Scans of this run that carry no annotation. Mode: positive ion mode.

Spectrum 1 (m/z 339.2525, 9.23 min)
337.1059	100%
337.3022	23%
337.2704	21%
337.2021	11%
319.3036	10%
125.0555	10%
293.1665	10%
321.2894	9%
281.2429	7%
337.0504	6%
161.0996	6%
46.9651	6%
200.8923	6%
279.2420	6%
153.0520	6%
163.1495	6%
242.9380	6%
203.1722	5%
171.0642	5%
319.2660	5%
322.3524	4%
282.2799	4%
323.3466	4%
321.2335	4%

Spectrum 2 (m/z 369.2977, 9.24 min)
369.2975	100%
184.0753	13%
367.2271	8%
349.3665	7%
329.2427	6%
147.1167	6%
269.1844	6%
179.1872	5%
197.1354	5%
360.3089	5%
345.2325	5%
291.2278	4%
291.2724	4%

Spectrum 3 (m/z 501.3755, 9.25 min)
251.2369	100%
252.2416	30%
501.3778	28%
181.1205	5%
313.1607	4%
250.2218	4%
263.2426	4%
249.2251	3%
276.1244	3%
499.2959	3%

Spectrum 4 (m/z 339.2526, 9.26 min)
337.1043	100%
337.2015	31%
337.2680	26%
337.3168	20%
153.0575	16%
322.3403	13%
336.3291	12%
297.2055	11%
171.0672	11%
319.2991	10%
277.2437	10%
293.1676	9%
181.1198	9%
232.1159	9%
182.1947	8%
337.1632	6%
179.1459	5%

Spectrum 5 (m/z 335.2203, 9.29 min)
335.2214	100%
333.1671	26%
333.2809	5%
274.2188	4%
168.0300	4%
223.1006	3%
333.2094	3%
319.2939	3%
229.1262	3%
287.9023	3%
175.0427	3%
251.7363	3%
293.1759	2%
333.3370	2%
151.0961	2%
317.2862	2%

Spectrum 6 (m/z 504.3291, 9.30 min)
251.2383	100%
252.2419	33%
504.3292	22%
253.2434	5%
502.3161	4%
181.1587	3%

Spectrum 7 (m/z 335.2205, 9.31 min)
335.2198	100%
333.1663	18%
168.0282	6%
333.2756	5%
333.3325	4%
223.0929	3%
333.2381	3%
319.2904	3%
317.2827	3%
293.1843	3%
224.0899	3%
121.1013	3%
219.7679	2%
175.0109	2%
277.2173	2%
173.1322	2%
193.0990	2%
235.0430	2%
193.1212	2%
223.1329	2%
297.2154	2%
274.2361	1%

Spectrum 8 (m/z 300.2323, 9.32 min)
300.2324	100%
105.0738	7%
117.0734	7%
99.0864	7%
215.1430	6%
215.2271	6%
188.1407	5%
132.0866	5%
261.1807	5%
143.0836	4%
142.0741	4%
141.0689	4%

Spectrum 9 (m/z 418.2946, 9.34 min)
418.2946	100%
153.0532	19%
184.0731	15%
113.0522	13%
377.7752	12%
171.0693	12%
197.0852	12%
383.3288	12%
416.2752	11%
217.9668	10%
219.1742	10%
149.0273	10%
416.3983	10%
381.3217	9%
416.3249	9%
135.1151	9%
227.1311	9%
171.0993	8%

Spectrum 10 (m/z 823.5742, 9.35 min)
184.0739	100%
823.5728	72%
821.6769	27%
185.0726	13%
820.6265	10%
536.3130	9%
637.5571	9%
145.1046	9%
460.7159	8%
644.5958	8%
427.2496	8%
416.7891	7%
516.6280	7%
819.6418	7%
659.9533	7%
186.0767	6%
575.4927	5%
504.3298	5%
626.5953	5%
646.4419	5%
517.3309	5%
282.2791	4%

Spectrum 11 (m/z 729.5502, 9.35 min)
184.0737	100%
421.2510	29%
729.5409	27%
418.2904	26%
427.2462	19%
419.2964	14%
591.5377	13%
422.2576	12%
337.1052	12%
336.2205	11%
589.5489	10%
414.2716	9%
417.4471	9%
311.1619	9%
335.2262	9%
254.1462	9%
727.4675	8%
724.4673	8%
417.2927	8%
390.7411	8%
255.7498	8%
186.0811	7%
424.2699	7%
333.1700	7%
574.3615	6%
416.2876	6%
185.0786	5%
338.2518	5%
423.2724	5%
727.4139	5%
590.5290	5%

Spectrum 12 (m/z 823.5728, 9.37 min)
823.5737	100%
184.0748	95%
821.6743	23%
125.0056	9%
644.5954	9%
507.3108	9%
185.0776	8%
821.5673	8%
509.2587	7%
186.0847	6%
427.2382	6%
513.3143	6%
820.6163	6%
135.1207	6%
275.2554	6%
641.5773	6%
418.2920	6%
575.4977	5%
819.6807	5%

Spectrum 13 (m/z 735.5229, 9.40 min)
735.5239	100%
184.0741	73%
591.5335	14%
733.6167	10%
186.0737	9%
204.0901	9%
421.2563	7%
418.2908	7%
733.5851	6%
104.1142	6%
592.5306	6%
732.5687	6%
185.0815	5%
335.2277	5%
419.2888	5%
558.5062	5%
733.4948	5%
593.5538	5%
422.2380	4%
446.2466	4%
273.2119	4%
423.3224	4%
446.3241	4%
420.2933	4%
325.2627	4%
649.4379	4%

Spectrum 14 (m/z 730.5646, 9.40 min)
184.0739	100%
730.5569	18%
418.2955	15%
589.5497	11%
337.1016	9%
419.2943	8%
727.4254	8%
335.2245	7%
590.5762	7%
728.5188	6%
411.7699	6%
341.2988	5%
493.4559	5%
597.7319	5%
365.2030	5%
592.5353	5%
416.2678	5%
560.3239	5%
204.0943	4%
591.5196	4%
700.5386	4%
357.2368	4%
409.2300	4%
421.2573	4%
166.0616	4%
418.3412	4%
590.5078	4%

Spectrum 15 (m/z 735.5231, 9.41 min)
184.0741	100%
735.5203	97%
418.2953	11%
124.9994	8%
419.3020	7%
421.2592	7%
185.0758	7%
732.5542	7%
733.5454	6%
337.1013	6%
395.2433	5%
731.5703	5%
544.8299	5%
455.2763	5%
478.7753	5%
565.8487	5%
110.1131	5%
591.5233	5%
355.7104	5%
435.3511	5%
423.2680	5%
420.3409	4%
564.3075	4%
649.4525	4%
494.3584	4%
145.0922	4%
171.1187	4%
313.2654	4%
556.4756	4%
453.2900	3%
308.1801	3%
427.2325	3%
404.2412	3%
592.5252	3%

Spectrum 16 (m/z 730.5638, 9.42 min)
184.0738	100%
418.2921	48%
730.5588	31%
591.5308	21%
421.2577	14%
337.1036	14%
483.3642	12%
333.1763	12%
420.3130	11%
590.5563	9%
337.1594	8%
590.5205	8%
298.1658	8%
589.5516	8%
723.6749	8%
663.4723	7%
299.1625	7%
344.0854	7%
570.3471	7%
713.5323	7%
124.9991	7%
605.4800	6%
714.5482	6%
416.2793	6%
381.2577	5%
339.1656	5%
419.2946	5%
728.5502	5%
311.2606	5%

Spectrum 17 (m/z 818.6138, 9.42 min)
184.0745	100%
656.6283	22%
818.6105	18%
657.6227	14%
185.0754	13%
504.3338	13%
816.5900	12%
502.3206	11%
133.0887	10%
505.3436	10%
554.2848	9%
251.1307	9%
484.3598	7%
506.3518	7%
282.2740	7%
632.5624	7%
421.2595	7%
816.4611	6%
638.5583	6%
815.6216	6%
762.5058	6%
815.4015	5%

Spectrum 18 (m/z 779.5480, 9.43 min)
184.0744	100%
779.5481	83%
777.6432	9%
168.0790	7%
124.9989	5%
465.2735	5%
497.2860	4%
777.5698	4%
184.1014	4%
505.3344	4%
132.0652	4%
776.5895	3%
113.0628	3%
121.1014	3%
317.1722	3%
339.2791	3%
218.1417	3%

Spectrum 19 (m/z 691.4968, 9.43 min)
691.4956	100%
184.0733	37%
689.4264	12%
689.4891	11%
333.1635	11%
168.0825	8%
642.6020	7%
337.1020	7%
377.1919	7%
227.1555	6%
311.2603	6%
688.3972	6%
317.2076	6%
682.0532	6%
267.1055	6%
381.2848	5%
379.2166	5%
547.3882	5%
416.2770	4%
418.2880	4%
335.1972	4%
401.2917	4%
457.2695	4%

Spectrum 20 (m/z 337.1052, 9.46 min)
337.1039	100%
149.0275	17%
335.2229	16%
335.2978	15%
335.1738	13%
335.2535	10%
320.2965	9%
273.1701	8%
177.1670	7%
276.1761	7%
133.1025	7%
137.0992	7%
209.1326	7%
209.1873	7%
219.1698	7%
207.1634	6%
335.3347	6%
334.3091	5%
150.0267	5%
276.2712	5%
319.3044	5%
281.2464	4%
334.2721	4%
335.1238	4%

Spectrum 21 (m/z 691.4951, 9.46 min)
691.4958	100%
689.4280	15%
184.0750	12%
688.3948	10%
100.1126	5%
323.1646	5%
318.1716	5%
427.7290	5%
186.0790	5%
630.4017	5%
369.2755	5%
333.1610	4%
383.3041	4%
653.4613	4%
391.3137	4%
418.3190	4%
643.6010	4%
549.4933	4%
688.5283	3%
548.4832	3%
547.4628	3%

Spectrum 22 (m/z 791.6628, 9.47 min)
184.0742	100%
168.0778	21%
791.6614	17%
185.0782	10%
169.0804	8%
124.9991	6%
789.5663	5%
606.6003	5%
379.2416	5%
144.0859	4%
228.1606	4%
430.2871	4%
611.5416	4%
788.6558	4%
603.5806	4%
289.2398	4%
138.1772	3%
605.5488	3%
735.5279	3%
788.5244	3%
333.1683	3%

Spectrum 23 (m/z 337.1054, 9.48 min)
337.1042	100%
291.2676	6%
335.1816	6%
335.2122	6%
335.2784	6%
297.2133	5%
275.2474	5%
313.9035	5%
293.1710	5%
318.2857	5%
319.3077	4%
335.2520	4%
238.1636	4%

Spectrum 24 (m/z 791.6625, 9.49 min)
184.0737	100%
168.0775	29%
791.6597	12%
185.0788	7%
789.5825	7%
149.0209	4%
150.0661	4%
606.6122	4%
169.0806	3%
339.2814	3%
152.0834	3%
788.5987	3%

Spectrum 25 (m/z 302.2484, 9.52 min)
302.2496	100%
190.1565	11%
168.1375	9%
241.1960	8%
173.1345	8%
212.2350	7%
159.1206	6%
284.2691	6%
300.2369	5%
163.1172	5%
261.2244	5%
188.1401	5%
202.1559	5%
300.2025	4%
169.1256	4%
232.1750	4%
245.1831	4%
246.1914	4%
257.2251	3%

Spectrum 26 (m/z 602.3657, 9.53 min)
602.3656	100%
228.1447	18%
246.1524	16%
543.3591	12%
247.1295	12%
274.1408	11%
599.4832	11%
247.1528	11%
582.4512	11%
325.2684	11%
292.1601	11%
230.1597	10%
394.3426	10%
201.1137	9%
250.1316	9%
331.2769	9%
542.3409	9%
193.0908	9%
538.3784	9%
326.2322	9%
591.9224	9%
353.1996	9%
482.3196	9%
184.0708	8%
347.1672	7%
370.1989	7%
333.1650	7%
159.0820	7%
220.1475	7%
173.1349	7%
430.2070	6%
202.1290	6%
595.3832	6%
256.1325	6%
293.1629	6%
337.1019	6%

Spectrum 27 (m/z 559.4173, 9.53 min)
559.4156	100%
184.0794	15%
557.3404	8%
540.4291	6%
420.7899	6%
166.9344	5%
464.8102	5%
511.3348	5%
376.1111	5%
552.3624	5%
557.4937	5%
122.0574	5%
337.1010	5%
556.4736	4%
297.2378	4%
551.3718	3%

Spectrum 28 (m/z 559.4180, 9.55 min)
559.4163	100%
184.0738	4%
247.0400	4%
299.2324	4%
157.0854	3%
311.2556	3%
527.4089	3%
557.8966	3%
321.2757	3%
373.0945	2%
526.4634	2%
297.2440	2%
556.3635	2%
557.4395	2%
281.0452	2%

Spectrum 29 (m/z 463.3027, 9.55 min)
463.3027	100%
184.0733	28%
461.3333	16%
225.0822	8%
145.1018	7%
177.1612	7%
227.1984	7%
233.2206	7%
443.3111	6%
352.1759	5%

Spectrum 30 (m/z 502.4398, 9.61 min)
502.4423	100%
184.0739	16%
500.3680	13%
432.3682	12%
500.4211	12%
283.1183	10%
499.4658	9%
245.1127	8%
252.2538	8%
463.3134	7%
338.2889	7%
404.2496	7%
275.2646	7%
391.3271	7%
326.2788	7%
480.8274	7%
463.2063	6%
297.2180	6%
499.3580	5%
265.2547	5%
433.3654	5%
500.2722	5%
223.1040	4%
500.4658	4%

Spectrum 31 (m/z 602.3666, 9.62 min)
602.3679	100%
246.1495	19%
274.1421	17%
201.1278	15%
228.1373	15%
292.1526	14%
370.1980	14%
542.3461	12%
275.1455	11%
543.3453	11%
482.3176	11%
543.3768	11%
430.2212	10%
256.1404	10%
184.0824	9%
234.1142	8%
407.2255	8%
150.1306	8%
301.1822	8%
390.2071	8%
337.1045	8%
304.2157	7%
599.4940	7%
347.1421	7%
218.1554	7%
325.2146	7%
363.1917	6%
219.1348	6%
491.2623	6%
269.1521	6%
544.3811	6%
247.1320	6%
438.7071	6%
105.0724	6%
192.0836	6%
374.1628	6%

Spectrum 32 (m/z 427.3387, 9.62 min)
427.3403	100%
184.0707	7%
205.1286	6%
300.2372	6%
241.1685	6%
147.1218	6%
416.2336	6%
194.1151	5%
149.1030	5%
149.9848	4%
286.1883	4%
259.1674	4%
318.1606	4%

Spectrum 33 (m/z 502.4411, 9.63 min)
502.4421	100%
499.3610	15%
433.3708	13%
432.3636	12%
500.4336	10%
500.3937	9%
184.0722	8%
500.3201	8%
273.2164	7%
500.3596	7%
221.0968	7%
137.1413	7%
181.0880	7%
381.7715	6%
237.1079	6%
230.1509	6%
196.0692	5%
249.2187	5%
306.2211	5%
418.3651	5%
264.1807	4%
459.4070	4%
265.2512	4%

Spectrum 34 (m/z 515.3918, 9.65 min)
515.3907	100%
257.2486	24%
287.2397	11%
239.2381	10%
512.4803	7%
444.3625	6%
184.0717	5%
328.1140	5%
178.1189	5%
255.1526	5%
258.2516	5%
406.3562	5%
504.8800	5%
185.1165	5%
203.1290	4%
258.0143	4%
275.2568	4%
266.1283	4%
512.3500	4%
240.2466	4%
288.2410	3%
300.2370	3%

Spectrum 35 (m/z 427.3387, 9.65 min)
427.3395	100%
184.0725	8%
297.2129	5%
425.2714	5%
187.0454	5%
169.1156	5%
279.1889	5%
425.3666	5%
406.8214	5%
98.9916	4%
313.2039	4%
145.0713	4%
188.1104	4%
243.1399	4%
358.7859	4%
197.1306	4%
391.3283	4%
280.1918	3%
222.1220	3%

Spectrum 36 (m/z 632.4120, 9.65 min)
632.4127	100%
337.1098	23%
251.0932	23%
269.1044	23%
463.2297	21%
515.3331	20%
403.2111	19%
630.4127	19%
460.2688	18%
572.3918	17%
629.4026	17%
333.1651	16%
523.2533	15%
309.2778	15%
575.3594	14%
205.0869	13%
629.4315	13%
351.1073	12%
441.2565	12%
405.2064	11%
629.4854	10%
461.2702	10%
520.2909	9%
348.1384	9%
189.0882	9%
184.0758	9%
149.1429	8%
408.1663	8%
573.4444	8%
233.0797	8%
402.2813	8%
161.0919	8%
459.2549	8%
390.2608	7%
286.2671	7%
598.5036	7%

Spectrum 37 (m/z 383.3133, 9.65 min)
383.3154	100%
184.0749	18%
381.2631	9%
177.1302	9%
205.9555	9%
281.2330	9%
338.3410	8%
365.3271	7%
197.1286	7%
381.3353	7%
381.2274	5%

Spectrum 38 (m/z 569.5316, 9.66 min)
569.5313	100%
184.0737	27%
551.5306	20%
318.2462	13%
305.2965	13%
567.4861	11%
481.2176	11%
237.2314	10%
187.1105	10%
418.8263	9%
366.2416	9%
524.3237	9%
331.3070	9%
414.7540	8%
351.0903	8%
567.3822	8%
301.2561	7%
333.1619	7%
113.0743	7%
235.2378	7%
345.2810	7%
99.0613	6%
265.2578	6%
552.5250	6%
425.1632	6%
203.0685	6%
307.2718	6%

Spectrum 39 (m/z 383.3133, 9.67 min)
383.3167	100%
381.2966	15%
203.1450	7%
169.1593	6%
364.3184	6%
206.1665	6%
231.1836	6%
363.2178	6%
203.1084	5%
239.1775	5%
345.2451	5%
271.2152	4%
343.2578	4%
381.2380	4%
351.3145	4%
184.0766	4%

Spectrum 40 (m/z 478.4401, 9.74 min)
478.4413	100%
249.2211	32%
184.0742	22%
250.2217	22%
476.4327	13%
239.2356	11%
159.0780	8%
475.3258	8%
227.2402	8%
242.1513	8%
269.0376	8%
171.0866	8%
207.1242	8%
253.2572	7%
311.2812	7%
280.2130	7%
283.2205	7%
340.2854	7%
476.3246	7%
149.0577	7%
166.0824	7%
169.1102	7%
413.2845	7%
194.1935	6%
252.2413	5%
168.0761	5%
253.2176	5%
267.2303	5%
445.3272	5%

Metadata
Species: Tunicata
MS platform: Bruker Maxis qTOF
Study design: Extracts of South African tunicates were profiled by LC-MS/MS for molecular networking. The runs are individual collected specimens with no designed comparison.
Preparation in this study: Tunicate extracts analysed on a Bruker Maxis qTOF mass spectrometer.
Material: tunicate extract
Method: Bruker Maxis qTOF
Setting: South Africa marine collection
Study: South African Tunicate Collection
